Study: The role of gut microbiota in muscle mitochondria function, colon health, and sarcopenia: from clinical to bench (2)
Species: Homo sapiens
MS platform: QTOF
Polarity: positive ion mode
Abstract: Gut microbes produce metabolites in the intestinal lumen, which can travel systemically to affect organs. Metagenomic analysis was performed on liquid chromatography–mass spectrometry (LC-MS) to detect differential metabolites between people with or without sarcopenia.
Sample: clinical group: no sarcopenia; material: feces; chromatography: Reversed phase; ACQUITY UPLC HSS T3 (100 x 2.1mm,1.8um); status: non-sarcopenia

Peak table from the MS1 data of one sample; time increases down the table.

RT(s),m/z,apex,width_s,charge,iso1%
450,581.238,4.8e2,3,-,-
450,335.219,1.6e3,9,1,22
450,295.226,1.1e3,10,-,-
450,277.216,6.5e2,5,-,-
450,328.248,5.5e2,12,-,-
450,370.295,4.5e2,5,-,-
450,311.221,4.0e2,11,-,-
450,275.200,4.0e2,4,-,-
450,163.133,3.1e2,2,-,-
451,269.211,8.0e2,10,-,-
451,309.205,5.0e2,11,-,-
451,346.258,4.6e2,10,-,-
451,517.349,2.7e2,4,-,-
451,349.198,2.7e2,5,-,-
451,95.085,2.5e2,4,-,-
452,251.201,5.4e2,10,-,-
452,805.556,4.4e2,4,-,-
452,201.055,3.3e2,2,-,-
452,535.322,5.3e2,6,-,-
452,517.312,4.7e2,11,-,-
453,431.255,9.8e2,2,-,-
453,519.328,9.6e2,4,-,-
453,473.286,3.4e2,2,-,-
453,282.279,1.5e3,4,-,-
453,375.289,1.2e3,3,-,-
453,425.278,6.3e2,2,-,-
453,460.362,4.0e2,2,-,-
453,823.536,3.5e2,2,-,-
454,403.295,8.4e2,3,-,-
454,675.540,8.8e2,2,1,40
454,421.317,3.9e2,3,-,-
455,751.510,6.8e2,2,-,-
455,487.160,4.2e2,2,-,-
455,267.232,9.5e2,3,-,-
456,465.178,1.1e3,3,-,-
456,415.214,5.7e2,3,-,-
456,142.976,4.0e2,4,-,-
456,435.320,6.0e2,4,-,-
457,351.253,9.1e2,3,-,-
457,391.245,5.7e2,2,-,-
457,312.157,3.4e2,2,-,-
457,297.242,3.3e2,2,-,-
457,457.304,7.6e2,4,-,-
457,308.125,5.6e2,2,-,-
457,437.348,5.1e2,5,-,-
458,201.055,3.1e2,2,-,-
458,880.557,4.0e2,2,-,-
458,334.237,2.9e2,3,-,-
459,408.310,1.7e3,4,1,22
459,337.252,5.7e2,3,-,-
459,498.243,5.4e2,3,-,-
459,882.502,4.8e2,2,-,-
459,450.405,4.0e2,4,-,-
459,309.258,1.2e3,3,-,-
459,528.308,6.7e2,2,-,-
459,418.306,4.5e2,4,-,-
459,885.510,3.9e2,2,-,-
460,449.335,6.2e2,3,-,-
460,472.341,1.2e3,3,1,32
461,298.144,8.7e2,3,-,-
461,95.086,2.3e2,2,-,-
461,406.331,1.1e3,3,-,-
462,302.175,1.7e3,3,1,17
462,827.467,7.7e2,2,-,-
462,397.271,3.1e2,5,-,-
462,311.222,3.0e2,3,-,-
462,480.212,3.7e2,2,-,-
463,295.117,8.2e2,4,-,-
463,397.200,5.8e2,3,-,-
463,446.254,4.8e2,4,-,-
464,91.055,1.4e3,4,-,-
464,851.395,1.3e3,3,1,49
464,107.086,6.9e2,4,-,-
464,460.269,9.5e2,4,-,-
464,473.264,5.8e2,4,-,-
465,389.316,9.2e2,3,-,-
465,346.238,6.2e2,3,-,-
465,429.309,3.8e2,2,-,-
466,372.310,9.2e2,5,-,-
466,435.321,1.1e3,3,-,-
466,511.202,3.2e2,5,-,-
467,313.237,7.0e2,3,-,-
467,351.253,2.3e2,3,-,-
467,411.250,1.6e3,3,1,27
467,466.352,1.6e3,3,1,30
467,371.258,1.4e3,3,1,29
467,457.302,7.6e2,4,-,-
467,417.311,5.9e2,3,-,-
467,277.216,5.1e2,9,-,-
468,427.223,5.1e2,2,-,-
468,859.565,4.1e2,2,-,-
468,300.289,3.4e2,5,-,-
469,394.187,7.7e2,3,-,-
469,519.328,5.4e2,7,-,-
469,367.247,4.5e2,2,-,-
469,267.232,1.0e3,6,-,-
469,298.144,5.1e2,2,-,-
469,94.041,4.8e2,47,-,-
469,130.159,4.3e2,40,-,-
470,445.303,4.1e2,2,-,-
470,95.086,3.1e2,8,-,-
470,332.279,3.4e2,9,-,-
470,429.308,3.1e2,2,-,-
471,295.227,1.6e3,8,1,23
471,337.235,1.2e3,11,-,-
471,291.194,6.6e2,21,-,-
471,195.138,6.3e2,2,-,-
471,389.316,4.1e2,2,-,-
471,591.316,2.9e2,8,-,-
471,396.310,4.3e2,13,-,-
472,322.273,3.6e2,2,-,-
472,240.987,3.2e2,8,-,-
472,251.201,6.2e2,24,-,-
473,346.258,4.2e2,20,-,-
473,304.299,6.9e2,4,-,-
473,423.169,4.0e2,20,-,-
473,353.268,3.5e2,2,-,-
474,124.024,7.5e2,27,-,-
474,407.240,4.8e2,13,-,-
474,262.981,5.5e2,18,-,-
474,517.349,4.4e2,25,-,-
474,271.113,3.3e2,2,-,-
475,405.311,7.3e2,3,-,-
475,209.154,1.4e3,3,-,-
475,445.303,1.2e3,4,-,-
475,339.251,9.9e2,3,-,-
475,517.385,8.0e2,5,-,-
475,410.155,5.7e2,3,-,-
475,133.065,3.7e2,3,-,-
475,158.997,3.3e2,12,-,-
476,364.281,6.6e2,4,-,-
476,299.107,4.3e2,2,-,-
476,256.964,1.1e3,30,-,-
476,130.108,7.3e2,19,-,-
476,324.289,5.4e2,4,-,-
477,119.085,1.0e3,4,-,-
477,453.167,7.5e2,3,-,-
477,418.176,4.8e2,2,-,-
478,338.967,4.4e2,16,-,-
478,157.974,5.3e2,33,-,-
479,330.264,6.7e2,3,-,-
479,409.342,3.5e2,2,-,-
479,80.948,3.1e2,6,-,-
480,163.133,4.9e2,35,-,-
480,440.277,3.9e2,5,-,-
480,482.405,2.7e2,4,-,-
480,443.355,8.2e2,8,-,-
481,180.978,1.2e3,28,-,-
482,101.950,1.0e3,33,-,-
482,157.018,7.7e2,19,-,-
482,332.279,3.2e2,5,-,-
482,351.214,6.1e2,21,-,-
482,328.248,4.8e2,35,-,-
483,321.240,6.1e2,27,-,-
483,621.294,3.6e2,2,-,-
483,104.993,6.7e2,27,-,-
484,386.326,1.0e3,14,-,-
484,398.326,1.0e3,12,1,27
484,142.976,6.2e2,35,-,-
485,205.143,7.9e2,34,-,-
485,300.290,3.4e2,3,-,-
485,314.172,1.3e3,3,1,27
485,493.210,6.4e2,4,-,-
486,437.193,1.3e3,4,1,28
486,484.410,5.8e2,4,-,-
486,119.085,4.9e2,5,-,-
486,623.310,7.6e2,4,-,-
486,457.292,7.6e2,3,-,-
486,645.292,4.7e2,2,-,-
486,141.070,4.4e2,4,-,-
486,112.076,3.6e2,2,-,-
486,435.310,3.4e2,2,-,-
486,519.328,2.8e2,5,-,-
487,227.070,1.1e3,5,-,-
487,277.180,9.2e2,3,-,-
487,349.199,8.9e2,3,-,-
487,169.065,3.7e2,3,-,-
487,295.190,3.6e2,2,-,-
487,357.279,1.5e3,3,1,27
487,466.352,9.1e2,5,1,32
489,376.138,4.4e2,2,-,-
489,423.329,3.3e2,7,-,-
489,591.316,3.1e2,2,-,-
489,492.369,2.6e2,2,-,-
489,462.259,5.5e2,3,-,-
489,261.221,5.4e2,2,-,-
490,314.269,7.5e2,27,-,-
490,311.221,5.8e2,31,-,-
490,89.060,2.8e2,6,-,-
490,394.071,1.2e3,3,-,-
490,94.041,3.3e2,10,-,-
490,107.967,3.1e2,7,-,-
491,228.129,5.2e2,26,-,-
491,324.289,4.3e2,3,-,-
491,314.174,6.2e2,3,-,-
491,364.282,5.7e2,2,-,-
492,331.188,4.1e2,2,-,-
492,529.889,3.9e2,33,-,-
492,342.300,3.1e2,2,-,-
492,338.968,3.0e2,3,-,-
